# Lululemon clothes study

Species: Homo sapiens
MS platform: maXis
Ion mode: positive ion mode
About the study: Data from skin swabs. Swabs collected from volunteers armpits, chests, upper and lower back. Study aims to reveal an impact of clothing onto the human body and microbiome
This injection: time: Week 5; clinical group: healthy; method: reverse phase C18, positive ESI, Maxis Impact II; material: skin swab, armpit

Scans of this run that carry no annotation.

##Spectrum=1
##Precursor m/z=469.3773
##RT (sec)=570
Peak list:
206.893=15
243.936=17
258.816=19
280.953=20
298.865=5
303.000=14
331.193=9
379.180=12
469.379=100
END

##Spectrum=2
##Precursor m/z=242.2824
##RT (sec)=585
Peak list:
173.016=17
242.283=100
END

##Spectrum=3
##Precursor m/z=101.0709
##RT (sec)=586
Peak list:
89.377=3
101.071=100
END

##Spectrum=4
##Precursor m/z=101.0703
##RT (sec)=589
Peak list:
77.190=22
101.070=100
END

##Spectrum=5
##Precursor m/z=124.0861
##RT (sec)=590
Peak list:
82.069=11
124.086=100
END

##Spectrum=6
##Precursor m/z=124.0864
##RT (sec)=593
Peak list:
123.091=28
123.906=6
123.963=10
124.015=5
124.047=11
124.086=100
END

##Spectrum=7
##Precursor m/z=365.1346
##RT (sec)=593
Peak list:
197.966=23
226.954=31
252.876=11
296.865=19
365.135=100
END

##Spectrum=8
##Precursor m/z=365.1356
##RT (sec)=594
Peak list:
80.947=20
90.978=9
158.966=24
196.871=18
198.019=15
198.869=15
212.905=21
229.957=19
241.006=23
295.967=12
297.352=5
298.859=28
299.006=11
329.217=17
363.197=18
365.135=100
END

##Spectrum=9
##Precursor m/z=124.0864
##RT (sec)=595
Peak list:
122.875=8
123.092=37
123.138=5
123.963=9
124.035=11
124.087=100
END

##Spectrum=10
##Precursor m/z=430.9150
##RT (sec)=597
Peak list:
90.965=19
90.980=26
110.088=19
158.965=46
182.890=13
226.951=100
227.950=22
229.767=7
294.940=35
362.887=17
362.925=24
370.077=9
429.282=40
END

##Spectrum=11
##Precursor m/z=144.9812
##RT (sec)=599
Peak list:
84.960=50
100.115=28
102.981=29
103.955=12
116.957=22
117.965=14
118.004=34
121.968=36
123.964=23
125.997=13
128.014=21
131.962=18
133.976=18
138.989=41
144.979=100
END

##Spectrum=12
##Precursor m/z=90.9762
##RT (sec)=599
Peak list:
74.932=23
79.017=29
79.520=33
81.520=29
88.021=100
88.320=12
END

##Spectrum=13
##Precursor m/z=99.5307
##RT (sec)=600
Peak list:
75.944=20
76.940=21
79.018=47
80.990=20
82.017=22
84.961=24
88.004=24
88.022=100
91.010=28
91.024=12
97.009=43
97.027=84
END

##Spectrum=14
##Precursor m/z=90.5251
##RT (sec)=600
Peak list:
77.107=17
79.022=100
88.021=57
88.061=7
END
